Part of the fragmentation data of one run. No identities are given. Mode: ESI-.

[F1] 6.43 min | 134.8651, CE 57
{"peak_list": [[60.276, 1], [62.236, 1], [72.487, 2], [73.300, 1], [94.661, 1], [104.913, 2], [134.865, 100]]}

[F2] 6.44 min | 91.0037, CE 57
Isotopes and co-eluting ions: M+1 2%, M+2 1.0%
{"peak_list": [[53.880, 100], [58.281, 90]]}

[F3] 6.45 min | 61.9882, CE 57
{"peak_list": [[61.988, 100]]}

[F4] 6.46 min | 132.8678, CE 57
{"peak_list": [[52.938, 2], [132.868, 100]]}

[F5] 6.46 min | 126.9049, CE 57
{"peak_list": [[59.896, 1], [115.081, 1], [119.975, 1], [126.905, 100]]}

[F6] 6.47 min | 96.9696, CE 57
{"peak_list": [[60.061, 2], [78.959, 100], [93.915, 2], [96.970, 12]]}

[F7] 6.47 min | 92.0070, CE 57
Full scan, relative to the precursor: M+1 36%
{"peak_list": [[53.426, 100]]}

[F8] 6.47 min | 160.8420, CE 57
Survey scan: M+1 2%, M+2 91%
{"peak_list": [[57.034, 2], [99.045, 2], [160.842, 100]]}

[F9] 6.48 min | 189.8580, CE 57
{"peak_list": [[61.988, 40], [73.047, 4], [101.952, 7], [112.041, 8], [143.865, 100], [161.876, 59], [189.858, 11]]}

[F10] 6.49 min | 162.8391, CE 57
{"peak_list": [[92.996, 1], [118.992, 1], [162.839, 100]]}

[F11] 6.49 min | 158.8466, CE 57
{"peak_list": [[56.449, 6], [60.958, 5], [74.512, 6], [92.996, 5], [158.847, 100]]}

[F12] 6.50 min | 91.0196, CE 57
{"peak_list": [[59.711, 85], [66.251, 100]]}

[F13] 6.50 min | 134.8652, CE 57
{"peak_list": [[63.178, 1], [68.184, 1], [86.237, 1], [103.572, 1], [134.865, 100]]}

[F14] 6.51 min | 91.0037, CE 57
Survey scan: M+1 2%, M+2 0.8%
{"peak_list": [[56.367, 93], [66.194, 100]]}

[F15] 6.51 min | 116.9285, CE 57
{"peak_list": [[55.643, 4], [73.030, 15], [99.926, 78], [105.573, 5], [116.928, 100]]}

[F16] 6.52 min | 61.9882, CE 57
{"peak_list": [[61.988, 100]]}

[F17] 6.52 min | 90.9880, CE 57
{"peak_list": [[70.876, 100], [74.193, 86], [76.708, 99], [77.499, 89], [83.997, 98]]}

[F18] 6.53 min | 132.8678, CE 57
{"peak_list": [[56.904, 1], [73.991, 1], [88.086, 1], [132.868, 100]]}

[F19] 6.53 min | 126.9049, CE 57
{"peak_list": [[53.391, 1], [66.340, 1], [72.379, 1], [79.726, 1], [89.389, 1], [126.905, 100]]}

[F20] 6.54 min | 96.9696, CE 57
{"peak_list": [[50.247, 2], [78.959, 100], [96.970, 11]]}

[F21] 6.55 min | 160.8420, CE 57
{"peak_list": [[57.034, 1], [147.191, 1], [160.842, 100]]}

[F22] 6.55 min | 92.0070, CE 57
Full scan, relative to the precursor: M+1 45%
{"peak_list": [[57.554, 87], [66.390, 75], [66.798, 77], [67.051, 81], [67.110, 82], [79.067, 100]]}

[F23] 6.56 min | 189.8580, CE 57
{"peak_list": [[55.032, 3], [57.996, 3], [61.988, 36], [76.034, 3], [77.937, 3], [112.040, 12], [143.865, 100], [145.942, 4], [161.876, 60], [189.858, 13]]}

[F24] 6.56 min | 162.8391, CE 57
{"peak_list": [[92.995, 1], [118.993, 2], [162.839, 100]]}

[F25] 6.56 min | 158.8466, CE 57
{"peak_list": [[62.031, 6], [68.996, 7], [72.043, 6], [104.925, 7], [158.847, 100]]}

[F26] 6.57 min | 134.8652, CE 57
{"peak_list": [[71.474, 1], [75.757, 1], [80.103, 1], [101.420, 1], [134.865, 100]]}

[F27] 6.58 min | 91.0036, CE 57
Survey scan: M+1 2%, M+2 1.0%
{"peak_list": [[57.100, 100]]}

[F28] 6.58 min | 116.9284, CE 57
{"peak_list": [[52.629, 5], [54.353, 5], [73.030, 11], [73.307, 6], [78.792, 5], [99.926, 62], [116.929, 100]]}

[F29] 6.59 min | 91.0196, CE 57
{"peak_list": [[55.996, 90], [58.222, 100], [75.143, 99]]}

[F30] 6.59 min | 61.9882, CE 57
{"peak_list": [[61.988, 100]]}

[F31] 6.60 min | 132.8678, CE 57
{"peak_list": [[54.931, 1], [132.868, 100]]}

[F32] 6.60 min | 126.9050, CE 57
{"peak_list": [[83.993, 1], [87.969, 1], [126.905, 100]]}

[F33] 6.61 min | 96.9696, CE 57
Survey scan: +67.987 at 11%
{"peak_list": [[60.898, 1], [65.027, 2], [78.959, 100], [96.970, 11]]}

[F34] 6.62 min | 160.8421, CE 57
{"peak_list": [[160.798, 1], [160.817, 1], [160.842, 100], [160.876, 2]]}

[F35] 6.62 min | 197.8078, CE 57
{"peak_list": [[160.842, 37], [162.798, 2], [162.839, 100], [162.871, 2], [197.808, 70]]}

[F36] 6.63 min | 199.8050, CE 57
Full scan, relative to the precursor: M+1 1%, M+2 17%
{"peak_list": [[162.796, 1], [162.839, 93], [162.873, 2], [164.836, 84], [164.871, 1], [199.805, 100]]}

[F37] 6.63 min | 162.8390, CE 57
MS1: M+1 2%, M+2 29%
{"peak_list": [[162.807, 1], [162.814, 1], [162.839, 100], [162.879, 2]]}

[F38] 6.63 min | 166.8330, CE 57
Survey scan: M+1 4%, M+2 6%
{"peak_list": [[97.082, 2], [104.920, 2], [143.672, 2], [166.833, 100]]}

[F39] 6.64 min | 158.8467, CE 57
{"peak_list": [[63.924, 1], [119.902, 1], [158.847, 100]]}

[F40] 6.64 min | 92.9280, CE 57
{"peak_list": [[92.928, 100]]}

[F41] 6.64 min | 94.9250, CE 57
{"peak_list": [[75.809, 5], [88.988, 4], [94.925, 100]]}

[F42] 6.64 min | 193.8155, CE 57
{"peak_list": [[158.805, 1], [158.847, 100], [158.883, 1], [193.815, 57]]}

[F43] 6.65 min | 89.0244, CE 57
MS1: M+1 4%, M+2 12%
{"peak_list": [[89.024, 100]]}

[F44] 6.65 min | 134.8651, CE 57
{"peak_list": [[78.959, 3], [96.970, 3], [99.926, 3], [134.865, 100]]}

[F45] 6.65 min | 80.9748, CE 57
{"peak_list": [[50.259, 100], [63.352, 99], [74.542, 81], [76.239, 88]]}

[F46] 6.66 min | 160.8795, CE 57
{"peak_list": [[160.809, 2], [160.842, 100], [160.884, 2]]}

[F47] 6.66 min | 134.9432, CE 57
{"peak_list": [[52.894, 13], [78.959, 23], [96.970, 26], [99.926, 100]]}

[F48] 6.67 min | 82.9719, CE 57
{"peak_list": [[50.991, 75], [51.019, 89], [54.989, 83], [54.992, 86], [57.046, 84], [57.910, 88], [60.926, 80], [65.080, 71], [67.000, 100], [70.004, 67], [71.926, 67], [72.071, 77], [72.076, 86]]}

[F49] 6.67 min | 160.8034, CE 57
{"peak_list": [[160.799, 1], [160.842, 100], [160.875, 2]]}

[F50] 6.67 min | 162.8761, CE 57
{"peak_list": [[162.806, 2], [162.839, 100], [162.881, 2]]}

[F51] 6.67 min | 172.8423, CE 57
{"peak_list": [[63.373, 6], [116.451, 7], [128.878, 27], [154.947, 45], [172.843, 100]]}

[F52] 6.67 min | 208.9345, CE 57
{"peak_list": [[53.523, 82], [54.121, 80], [57.425, 94], [57.449, 86], [85.518, 85], [115.055, 100], [120.901, 89], [131.105, 83]]}

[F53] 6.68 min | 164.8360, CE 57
{"peak_list": [[92.893, 1], [164.836, 100]]}

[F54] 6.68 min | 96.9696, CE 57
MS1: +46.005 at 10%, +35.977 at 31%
{"peak_list": [[78.959, 100], [96.970, 11]]}

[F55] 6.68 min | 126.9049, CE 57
{"peak_list": [[64.913, 1], [126.905, 100]]}

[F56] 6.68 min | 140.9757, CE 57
{"peak_list": [[50.777, 74], [70.946, 100], [88.321, 68], [104.923, 74], [130.174, 66], [135.412, 65]]}

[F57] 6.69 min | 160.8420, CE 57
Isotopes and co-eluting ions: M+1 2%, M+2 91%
{"peak_list": [[160.801, 1], [160.842, 100], [160.874, 2]]}

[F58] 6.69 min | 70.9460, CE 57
{"peak_list": [[68.249, 100]]}

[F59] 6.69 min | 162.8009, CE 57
{"peak_list": [[162.806, 1], [162.839, 100], [162.879, 1]]}

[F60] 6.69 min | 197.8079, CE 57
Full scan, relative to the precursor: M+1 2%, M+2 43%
{"peak_list": [[160.842, 39], [162.806, 2], [162.839, 100], [162.882, 1], [197.808, 87]]}

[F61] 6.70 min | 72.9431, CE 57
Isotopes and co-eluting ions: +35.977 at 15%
{"peak_list": [[59.975, 92], [68.154, 100]]}

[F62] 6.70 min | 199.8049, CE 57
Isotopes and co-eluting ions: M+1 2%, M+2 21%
{"peak_list": [[98.967, 1], [162.806, 1], [162.839, 100], [162.879, 2], [164.802, 1], [164.836, 94], [164.877, 2], [166.057, 1], [199.805, 100]]}

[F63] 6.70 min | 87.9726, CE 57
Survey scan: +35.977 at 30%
{"peak_list": [[51.259, 77], [65.841, 100], [79.589, 78], [83.533, 83]]}

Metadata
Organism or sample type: Homo sapiens; Rickettsia parkeri
Acquired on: Thermo Q Exactive HF hybrid Orbitrap
Strain: A549
Time: 4 days
Material: A549 cells
Treatment: Rickettsia parkeri infection
Sample: genotype: Rickettsia parkeri & human
Data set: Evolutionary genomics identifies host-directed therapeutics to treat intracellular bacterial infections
